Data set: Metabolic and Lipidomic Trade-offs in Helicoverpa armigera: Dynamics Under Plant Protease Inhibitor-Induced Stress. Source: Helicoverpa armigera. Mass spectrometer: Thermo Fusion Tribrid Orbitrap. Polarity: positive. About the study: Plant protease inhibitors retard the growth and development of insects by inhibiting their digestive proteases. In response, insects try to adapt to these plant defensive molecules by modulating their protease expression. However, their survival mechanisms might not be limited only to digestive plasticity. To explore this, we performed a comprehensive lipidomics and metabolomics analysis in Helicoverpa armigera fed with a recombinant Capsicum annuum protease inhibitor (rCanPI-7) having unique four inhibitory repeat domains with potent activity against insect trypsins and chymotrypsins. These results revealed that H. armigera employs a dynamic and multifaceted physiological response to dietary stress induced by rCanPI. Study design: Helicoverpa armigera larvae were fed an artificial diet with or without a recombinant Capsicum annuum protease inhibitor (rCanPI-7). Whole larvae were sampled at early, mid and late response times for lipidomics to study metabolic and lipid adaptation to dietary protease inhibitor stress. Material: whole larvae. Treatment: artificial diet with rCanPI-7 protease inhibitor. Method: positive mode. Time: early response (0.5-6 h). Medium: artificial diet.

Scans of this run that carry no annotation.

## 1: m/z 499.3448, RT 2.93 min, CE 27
184.0721/999
186.0764/686
185.0756/605
187.0798/168

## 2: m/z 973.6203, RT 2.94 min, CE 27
184.0721/999
496.3363/179

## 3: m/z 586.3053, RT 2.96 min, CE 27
459.2451/999
518.3182/914
146.9808/409
313.2715/192
86.0960/84

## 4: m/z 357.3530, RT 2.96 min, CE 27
357.3532/999
339.3429/29
106.0858/13
88.0753/9

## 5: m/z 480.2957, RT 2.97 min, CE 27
339.2775/999
308.2928/404
337.2715/279
338.2746/223

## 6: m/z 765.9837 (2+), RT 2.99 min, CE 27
518.3181/999
459.2451/609
146.9808/223
519.3215/101
313.2715/100
173.5017/78
86.0960/50
460.2483/48

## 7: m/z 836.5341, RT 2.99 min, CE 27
459.2451/999
518.3182/970
146.9808/399
313.2711/189
86.0958/75
104.1062/49
518.3622/41

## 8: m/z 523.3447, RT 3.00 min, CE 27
184.0721/999
186.0764/538
185.0756/522
104.1064/261
338.2749/215
523.3433/166
187.0797/136
505.3357/95
105.1097/88
462.2048/64

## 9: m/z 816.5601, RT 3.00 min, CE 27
459.2450/999
518.3181/931
146.9808/617
460.2484/580
519.3217/557
520.3243/527
461.2512/432
313.2714/205
86.0959/151
330.3347/84

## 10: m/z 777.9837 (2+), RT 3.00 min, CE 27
518.3182/999
459.2451/699
542.3179/412
483.2449/379
146.9809/317
104.1064/171
519.3209/145
313.2715/103
86.0959/77
173.4983/66

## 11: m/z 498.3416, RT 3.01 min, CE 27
184.0723/999
185.0756/424
186.0764/323

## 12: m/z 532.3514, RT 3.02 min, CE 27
375.1695/999
431.2316/798
487.2941/343
532.3525/167
319.1076/70

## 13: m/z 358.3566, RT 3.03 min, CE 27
358.3562/999
340.3459/26
88.0753/8
106.0857/7

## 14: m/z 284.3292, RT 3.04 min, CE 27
284.3292/999
284.2922/10

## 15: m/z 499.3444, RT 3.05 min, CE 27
184.0721/999
186.0764/699
185.0756/565
187.0798/162
499.3445/41

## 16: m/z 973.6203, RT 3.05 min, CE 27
184.0721/999
496.3365/156

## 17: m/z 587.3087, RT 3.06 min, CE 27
519.3216/999
460.2485/928
146.9808/400
459.2449/186
314.2751/168
86.0960/75
313.2717/62
327.2877/55
148.8446/54
147.9843/49

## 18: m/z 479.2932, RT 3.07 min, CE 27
338.2748/999
337.2715/127

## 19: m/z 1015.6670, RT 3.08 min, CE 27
184.0721/999
520.3342/195
518.3188/155
519.3216/151
460.2480/140
146.9808/118
104.1064/118
459.2445/115
496.3364/95
461.2496/67

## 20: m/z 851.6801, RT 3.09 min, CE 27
184.0721/999
496.3365/170
668.4525/115
148.8440/59
478.3272/45

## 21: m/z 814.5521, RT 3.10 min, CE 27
459.2452/999
518.3183/960
146.9809/331
313.2717/158
86.0960/73

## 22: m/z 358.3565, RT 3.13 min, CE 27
358.3561/999
340.3461/31
88.0752/9
106.0856/8

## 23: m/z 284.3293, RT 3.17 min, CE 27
284.3290/999
173.4986/15

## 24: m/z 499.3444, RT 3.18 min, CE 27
184.0721/999
186.0764/679
185.0756/509
187.0799/174
499.3441/61
104.1065/51

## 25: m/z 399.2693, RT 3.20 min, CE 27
399.2689/999
296.2927/464

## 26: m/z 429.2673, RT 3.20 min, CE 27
429.2669/999
411.2559/25
359.0270/17
173.0283/16
130.0487/12
420.1395/11
412.2399/10
423.3067/10
290.0834/10
131.9677/9

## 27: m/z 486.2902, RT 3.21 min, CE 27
133.1004/999
134.1037/495
149.0950/76
91.0539/48

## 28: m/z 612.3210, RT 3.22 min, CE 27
485.2606/999
544.3337/767
146.9808/455
339.2870/232
86.0960/87

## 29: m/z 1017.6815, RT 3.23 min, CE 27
184.0721/999
496.3363/188
522.3519/112
104.1064/85

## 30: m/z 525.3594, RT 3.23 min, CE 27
184.0722/999
186.0765/608
185.0757/533
187.0798/138
525.3605/41
340.2906/41
507.3506/40

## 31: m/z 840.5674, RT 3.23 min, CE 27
485.2605/999
544.3338/852
146.9809/441
339.2870/166
86.0960/95
486.2641/67
545.3370/49

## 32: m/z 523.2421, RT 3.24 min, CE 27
184.0727/999
185.0751/244

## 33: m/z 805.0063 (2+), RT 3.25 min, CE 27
544.3337/999
485.2606/737
146.9808/246
545.3373/122
339.2870/91
486.2643/65
86.0960/57

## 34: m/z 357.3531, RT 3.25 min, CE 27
357.3532/999
339.3429/29
106.0857/11
88.0753/8

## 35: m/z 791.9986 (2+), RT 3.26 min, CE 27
544.3337/999
485.2607/734
518.3184/452
459.2452/357
146.9808/282
104.1064/274
173.4999/183
545.3374/111
339.2870/104
86.0960/86

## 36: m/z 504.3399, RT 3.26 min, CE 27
375.1693/999
504.3413/671
431.2315/605
487.2939/224
86.0960/98
445.2683/90
319.1071/75

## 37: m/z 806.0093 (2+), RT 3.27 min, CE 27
544.3337/999
485.2606/839
545.3372/655
486.2640/436
146.9808/382
339.2868/105
546.3400/100
86.0960/90
340.2902/59
487.2667/55

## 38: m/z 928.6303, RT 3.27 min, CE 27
485.2606/999
544.3337/872
146.9809/355
339.2865/146
86.0960/84
361.2689/50

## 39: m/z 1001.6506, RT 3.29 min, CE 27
184.0721/999
522.3518/159

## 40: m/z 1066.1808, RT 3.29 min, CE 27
544.3337/999
485.2606/992
146.9809/362
339.2870/137
545.3372/129
486.2640/105
86.0960/90

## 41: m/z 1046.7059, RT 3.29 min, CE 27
184.0720/999
185.0756/242
186.0764/125
485.2607/106
524.3578/87
523.3548/86
544.3338/85
545.3364/84
486.2637/74
146.9808/71

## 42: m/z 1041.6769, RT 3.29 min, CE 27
184.0721/999
104.1064/207
520.3362/149
522.3519/113
544.3341/87
485.2609/79
146.9807/57
545.3356/50
459.2452/47
86.0960/47

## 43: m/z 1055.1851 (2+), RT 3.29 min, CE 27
184.0721/999
544.3337/990
485.2604/467
522.3518/413
104.1064/219
545.3370/179
146.9809/112
1055.1826/111
486.2642/96
198.0875/94

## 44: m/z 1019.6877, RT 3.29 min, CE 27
184.0721/999
185.0756/169
104.1064/146
497.3394/136
498.3424/81
496.3360/73
523.3566/70
186.0765/55
485.2604/43
524.3565/41

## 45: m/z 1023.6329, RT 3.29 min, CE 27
485.2604/999
544.3336/979
146.9808/360
339.2868/160
184.0721/123
86.0960/79

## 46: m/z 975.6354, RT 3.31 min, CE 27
184.0720/999
496.3365/319
104.1064/148
522.3522/97
478.3261/70

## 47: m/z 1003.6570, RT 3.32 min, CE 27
184.0721/999
185.0756/166
523.3553/78
524.3576/66
522.3516/59
524.2685/59
186.0765/50

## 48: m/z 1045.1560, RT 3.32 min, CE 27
184.0722/999
185.0755/109
523.3557/102
522.3523/101

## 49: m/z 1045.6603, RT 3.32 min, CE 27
184.0721/999
185.0756/172
485.2605/114
544.3337/108
523.3554/93
522.3521/65
524.3580/58
146.9808/51
186.0764/51

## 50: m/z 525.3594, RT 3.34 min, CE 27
184.0722/999
186.0765/625
185.0757/551
187.0798/135
525.3608/41

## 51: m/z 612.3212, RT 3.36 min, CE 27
485.2606/999
544.3337/746
146.9808/425
339.2870/204
86.0960/91

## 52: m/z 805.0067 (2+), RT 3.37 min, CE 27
544.3337/999
485.2606/745
146.9809/252
545.3372/123
339.2869/104
86.0960/70
486.2638/65

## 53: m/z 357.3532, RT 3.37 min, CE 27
357.3531/999
339.3427/29
106.0857/12
88.0753/8

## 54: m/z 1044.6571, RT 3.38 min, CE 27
184.0721/999
185.0755/100
523.3555/96
522.3520/91

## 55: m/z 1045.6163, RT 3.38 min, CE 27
184.0721/999
485.2605/196
544.3336/188
185.0756/167
523.3552/92
146.9808/89
522.3518/67
524.3581/55
186.0763/49
86.0960/44

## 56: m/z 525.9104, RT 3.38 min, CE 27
184.0722/999
186.0764/636
185.0757/518
187.0798/159

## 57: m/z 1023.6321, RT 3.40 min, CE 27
485.2607/999
544.3339/958
146.9809/337
339.2871/162
184.0722/127
86.0960/89

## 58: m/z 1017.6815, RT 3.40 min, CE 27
184.0721/999
496.3364/248
522.3519/125
104.1064/124
478.3261/56

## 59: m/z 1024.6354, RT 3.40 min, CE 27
485.2608/999
544.3338/880
545.3370/753
486.2642/696
146.9809/598
184.0721/387
339.2870/145
86.0960/135
340.2902/87
524.2708/46

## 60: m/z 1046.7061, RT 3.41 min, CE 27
184.0721/999
485.2607/356
544.3337/294
486.2640/261
185.0756/258
545.3371/258
146.9808/245
186.0764/112
523.3560/83
86.0960/82
